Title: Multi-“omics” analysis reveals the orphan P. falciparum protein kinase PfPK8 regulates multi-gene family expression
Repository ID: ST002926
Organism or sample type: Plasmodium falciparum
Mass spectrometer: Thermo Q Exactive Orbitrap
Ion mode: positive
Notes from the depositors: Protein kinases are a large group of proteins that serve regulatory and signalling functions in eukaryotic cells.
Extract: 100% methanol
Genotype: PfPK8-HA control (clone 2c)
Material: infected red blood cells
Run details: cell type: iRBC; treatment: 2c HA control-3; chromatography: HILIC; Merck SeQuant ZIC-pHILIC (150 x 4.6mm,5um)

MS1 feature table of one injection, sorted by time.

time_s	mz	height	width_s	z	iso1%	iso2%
345	260.149	6.6e5	11	-	-	-
345	357.283	5.0e5	7	-	-	-
345	238.616	2.1e5	5	-	-	-
346	104.070	4.6e5	11	-	-	-
346	675.542	2.5e5	6	-	-	-
347	215.139	1.1e6	38	-	-	-
347	793.559	4.4e5	18	-	-	-
347	298.310	4.1e5	4	-	-	-
347	378.348	3.8e5	9	-	-	-
347	353.266	3.8e5	12	-	-	-
347	633.527	3.6e5	10	-	-	-
347	124.039	3.4e5	5	-	-	-
347	729.525	2.1e5	7	-	-	-
348	796.583	1.0e6	30	-	-	-
348	132.102	8.9e5	148	-	-	-
348	89.842	4.7e5	10	-	-	-
348	755.538	4.0e5	9	-	-	-
348	190.107	2.4e5	7	-	-	-
348	267.268	2.3e5	5	-	-	-
348	197.152	2.0e5	40	-	-	-
349	195.122	7.3e5	25	-	-	-
349	122.096	6.7e5	4	-	-	-
349	803.635	2.9e5	7	-	-	-
349	86.728	1.6e5	10	-	-	-
349	85.842	1.5e5	19	-	-	-
350	765.608	5.3e5	4	-	-	-
350	213.098	3.8e5	55	-	-	-
350	524.370	2.5e5	4	-	-	-
350	220.118	1.8e5	20	-	-	-
350	343.161	5.7e5	19	-	-	-
350	86.178	2.5e5	22	-	-	-
350	302.150	2.5e5	15	-	-	-
351	177.127	4.5e5	12	-	-	-
351	585.528	1.5e5	5	-	-	-
352	627.575	4.9e5	20	-	-	-
352	601.517	1.7e5	7	-	-	-
353	701.559	4.1e5	13	-	-	-
353	274.274	2.2e5	7	-	-	-
353	691.509	2.0e5	15	-	-	-
354	752.558	7.7e5	14	-	-	-
354	86.066	5.6e5	12	-	-	-
354	350.316	2.3e5	8	-	-	-
355	685.202	2.1e5	9	-	-	-
355	267.268	1.8e5	5	-	-	-
355	381.298	1.5e5	7	-	-	-
356	144.138	1.7e5	9	-	-	-
357	788.771	7.3e5	17	-	-	-
357	851.789	4.2e5	11	-	-	-
357	1206.322	4.0e5	18	-	-	-
357	678.507	3.4e5	9	-	-	-
357	609.529	1.5e5	12	-	-	-
358	87.621	8.1e5	23	-	-	-
358	803.634	5.0e5	12	-	-	-
358	816.638	3.5e5	9	-	-	-
358	615.403	2.2e5	9	-	-	-
358	587.543	2.2e5	11	-	-	-
358	897.770	1.9e5	9	-	-	-
358	257.267	1.5e5	18	-	-	-
359	980.276	7.3e5	18	-	-	-
359	334.186	1.4e5	8	-	-	-
360	1207.318	4.1e5	9	-	-	-
360	87.846	3.7e5	10	-	-	-
360	909.253	2.2e5	8	-	-	-
361	802.630	9.1e5	17	-	-	-
361	87.511	7.4e5	30	-	-	-
361	1204.330	6.5e5	71	-	-	-
361	179.106	5.4e5	5	-	-	-
362	151.096	6.6e5	25	-	-	-
362	223.096	4.6e5	13	-	-	-
362	89.842	4.5e5	9	-	-	-
362	705.525	3.7e5	7	-	-	-
362	90.409	1.8e5	21	-	-	-
363	1202.334	5.6e5	6	-	-	-
364	340.259	2.0e5	9	-	-	-
365	87.287	3.6e5	9	-	-	-
365	922.786	1.7e5	8	-	-	-
366	187.144	3.1e5	11	-	-	-
367	760.772	5.8e5	13	-	-	-
367	729.527	1.5e5	6	-	-	-
368	402.268	4.1e5	5	-	-	-
368	753.562	3.3e5	16	-	-	-
368	87.287	3.0e5	10	-	-	-
370	87.176	5.1e5	6	-	-	-
371	440.250	6.1e5	28	-	-	-
371	524.370	3.6e5	10	-	-	-
371	214.090	3.4e5	30	-	-	-
371	799.668	2.3e5	15	-	-	-
372	706.591	1.5e5	13	-	-	-
373	760.771	6.7e5	5	-	-	-
373	104.070	2.7e5	12	-	-	-
373	101.071	1.7e5	16	-	-	-
373	220.118	1.5e5	8	-	-	-
374	215.129	1.3e5	10	-	-	-
375	643.602	2.1e5	14	-	-	-
375	836.542	2.1e5	7	-	-	-
375	274.165	1.5e5	12	-	-	-
376	624.556	3.6e5	22	-	-	-
376	789.773	3.2e5	10	-	-	-
376	86.952	2.7e5	7	-	-	-
376	185.128	1.4e5	17	-	-	-
